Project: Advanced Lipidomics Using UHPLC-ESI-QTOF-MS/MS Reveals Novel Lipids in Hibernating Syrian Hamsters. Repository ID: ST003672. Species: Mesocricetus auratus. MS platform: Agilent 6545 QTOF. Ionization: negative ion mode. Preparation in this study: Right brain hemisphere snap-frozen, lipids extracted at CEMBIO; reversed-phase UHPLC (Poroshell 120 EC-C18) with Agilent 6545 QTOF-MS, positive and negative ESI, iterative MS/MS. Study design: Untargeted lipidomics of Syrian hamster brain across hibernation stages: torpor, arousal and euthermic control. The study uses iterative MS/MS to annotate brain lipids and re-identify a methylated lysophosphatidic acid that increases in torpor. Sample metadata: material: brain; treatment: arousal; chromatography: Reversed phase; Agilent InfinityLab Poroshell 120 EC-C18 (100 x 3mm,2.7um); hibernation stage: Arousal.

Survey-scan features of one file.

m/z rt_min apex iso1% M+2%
495.441 12.02 2.3e3 - -
916.618 12.02 2.2e3 - -
1088.873 12.02 2.1e3 - -
630.559 12.02 1.9e3 - -
907.661 12.02 1.9e3 - -
734.594 12.02 1.8e3 - -
1122.858 12.02 1.7e3 - -
929.668 12.02 1.5e3 - -
171.138 12.02 1.3e3 - -
1057.746 12.02 1.3e3 - -
757.625 12.02 1.1e3 - -
1029.770 12.03 3.5e3 45 -
824.614 12.03 3.3e3 54 -
1008.694 12.03 3.0e3 66 -
656.573 12.03 1.7e3 - -
754.654 12.03 1.6e3 - -
288.029 12.03 1.6e3 - -
738.596 12.03 1.5e3 - -
1138.693 12.03 1.5e3 - -
521.274 12.03 1.4e3 - -
864.579 12.03 1.3e3 - -
974.607 12.03 1.3e3 - -
984.740 12.04 3.2e3 57 -
978.751 12.04 2.9e3 67 -
798.645 12.04 2.6e3 58 -
312.297 12.04 1.1e3 - -
778.605 12.05 7.0e3 41 -
727.619 12.05 6.8e3 47 -
621.472 12.05 6.0e3 40 -
1010.756 12.05 5.0e3 64 -
632.597 12.05 4.9e3 34 -
938.690 12.05 4.3e3 52 -
964.706 12.05 4.2e3 57 -
821.593 12.05 3.3e3 - -
936.674 12.05 3.0e3 52 -
998.748 12.05 2.4e3 - -
606.582 12.05 2.3e3 - -
693.568 12.05 1.9e3 - -
823.596 12.05 1.9e3 - -
523.472 12.05 1.8e3 - -
551.503 12.05 1.7e3 - -
797.564 12.05 1.4e3 - -
794.600 12.05 1.3e3 - -
447.269 12.05 1.3e3 - -
600.347 12.05 1.0e3 - -
668.574 12.05 8.1e3 - -
1037.711 12.05 7.7e3 - -
698.586 12.05 7.1e3 - -
746.591 12.05 7.0e3 50 -
579.515 12.05 6.8e3 43 -
701.601 12.05 4.7e3 49 -
365.266 12.05 4.6e3 - -
642.558 12.05 4.3e3 46 43
720.577 12.05 3.9e3 53 -
910.657 12.05 3.2e3 60 -
396.392 12.05 3.2e3 - -
1119.714 12.05 3.1e3 56 -
1036.772 12.05 2.6e3 - -
674.579 12.05 2.2e3 - -
509.456 12.05 2.1e3 - -
972.734 12.05 1.8e3 86 -
470.277 12.05 1.6e3 - -
613.360 12.05 1.6e3 - -
792.580 12.05 1.5e3 - -
699.588 12.06 8.1e3 64 -
387.025 12.06 7.1e3 - -
469.027 12.06 4.8e3 - -
511.016 12.06 4.2e3 - -
672.569 12.06 3.5e3 63 -
695.546 12.06 3.4e3 - -
689.527 12.06 3.1e3 - -
1024.758 12.06 2.8e3 70 -
593.019 12.06 2.4e3 - -
752.605 12.06 2.4e3 50 -
347.010 12.06 2.3e3 - -
605.477 12.06 2.3e3 - -
455.277 12.06 2.0e3 - -
948.591 12.06 1.9e3 - -
750.585 12.06 1.9e3 - -
1033.748 12.06 1.6e3 - -
675.022 12.06 1.3e3 - -
419.238 12.06 1.3e3 - -
171.065 12.06 1.3e3 - -
297.278 12.06 1.2e3 - -
709.607 12.07 3.9e3 - -
595.540 12.07 3.8e3 50 -
1000.738 12.07 3.3e3 61 -
537.487 12.07 1.9e3 - -
682.591 12.07 1.6e3 - -
593.550 12.07 1.6e3 - -
331.263 12.07 1.4e3 - -
1048.767 12.07 1.3e3 - -
1059.767 12.07 1.1e3 97 -
840.692 12.08 7.0e3 61 17
1038.709 12.08 5.9e3 47 -
1060.686 12.08 3.3e3 - -
978.683 12.08 2.7e3 - -
751.606 12.08 2.1e3 - -
903.689 12.08 1.9e3 74 -
639.566 12.08 1.5e3 - -
901.714 12.08 1.5e3 - -
1050.773 12.08 1.3e3 - -
896.681 12.09 5.3e3 78 -
1002.599 12.09 4.9e3 57 -
1026.753 12.09 4.9e3 64 -
974.660 12.09 3.2e3 69 -
960.739 12.09 3.0e3 - -
709.562 12.09 2.7e3 50 -
707.575 12.09 2.5e3 - -
730.576 12.09 2.2e3 - -
1084.602 12.09 2.0e3 - -
894.614 12.09 1.8e3 - -
1037.775 12.09 1.8e3 63 -
721.606 12.09 1.6e3 - -
611.524 12.09 1.6e3 - -
1009.746 12.09 1.4e3 - -
812.616 12.10 5.0e3 45 -
1572.275 12.10 3.9e3 109 -
994.716 12.10 3.3e3 74 -
966.687 12.10 3.0e3 82 -
786.603 12.10 2.6e3 49 -
934.696 12.10 2.0e3 - -
841.568 12.10 1.8e3 - -
1052.768 12.10 1.7e3 - -
482.428 12.10 1.4e3 - -
1016.769 12.10 1.4e3 - -
789.626 12.10 1.1e3 - -
1012.772 12.10 8.4e3 71 33
910.698 12.10 6.6e3 59 -
1110.947 12.10 5.2e3 61 26
1654.360 12.10 5.0e3 109 54
1118.883 12.10 4.5e3 62 36
1082.916 12.10 3.8e3 62 -
1152.867 12.10 3.7e3 67 38
1138.852 12.10 3.6e3 73 48
926.707 12.10 3.1e3 72 -
817.640 12.10 2.9e3 - -
1132.898 12.10 2.9e3 71 -
1166.882 12.10 2.7e3 71 -
843.655 12.10 2.3e3 - -
984.669 12.10 2.1e3 55 -
944.698 12.10 1.8e3 - -
557.493 12.10 1.7e3 - -
918.691 12.10 1.6e3 - -
1146.913 12.10 1.4e3 - -
854.577 12.10 9.9e2 - -
1028.766 12.11 7.0e3 66 -
1054.782 12.11 5.3e3 77 36
1104.868 12.11 4.6e3 75 44
908.602 12.11 3.9e3 56 -
906.603 12.11 3.4e3 54 -
944.656 12.11 2.7e3 53 -
936.739 12.11 1.8e3 - -
1132.706 12.11 1.7e3 - -
1124.835 12.11 1.3e3 - -
946.614 12.12 7.8e3 54 -
1154.688 12.12 3.1e3 65 -
976.736 12.12 2.2e3 - -
1114.672 12.12 1.0e3 - -
1026.662 12.12 9.9e2 - -
962.756 12.13 2.7e3 53 -
1196.676 12.13 2.2e3 52 -
868.605 12.13 1.6e3 - -
305.214 12.14 6.6e3 - -
884.718 12.14 4.7e3 66 -
639.512 12.14 3.3e3 - -
1003.754 12.14 2.2e3 - -
389.290 12.14 1.6e3 - -
1278.679 12.14 1.3e3 - -
972.631 12.14 1.2e3 - -
291.199 12.15 7.6e3 - -
861.678 12.15 5.8e3 - -
631.505 12.15 5.5e3 40 40
449.327 12.15 5.4e3 - -
798.681 12.15 3.2e3 60 -
1028.616 12.15 2.7e3 67 -
785.618 12.15 2.7e3 - -
493.338 12.15 1.8e3 - -
1110.618 12.15 1.4e3 - -
725.451 12.15 1.2e3 - -
312.297 12.15 1.0e3 - -
974.751 12.15 9.5e2 - -
417.321 12.15 4.9e3 25 -
293.176 12.15 4.9e3 - -
834.657 12.15 4.2e3 56 -
695.635 12.15 3.8e3 37 -
319.230 12.15 3.2e3 - -
309.279 12.15 2.2e3 - -
768.669 12.15 1.7e3 - -
744.624 12.15 1.6e3 - -
771.642 12.15 1.4e3 - -
521.274 12.15 1.4e3 - -
754.639 12.15 1.4e3 - -
383.173 12.15 1.1e3 - -
704.576 12.15 1.1e3 - -
884.676 12.15 1.1e3 - -
443.336 12.15 1.0e3 - -
668.617 12.16 5.0e3 47 -
1004.767 12.16 4.4e3 69 -
899.695 12.16 3.2e3 - -
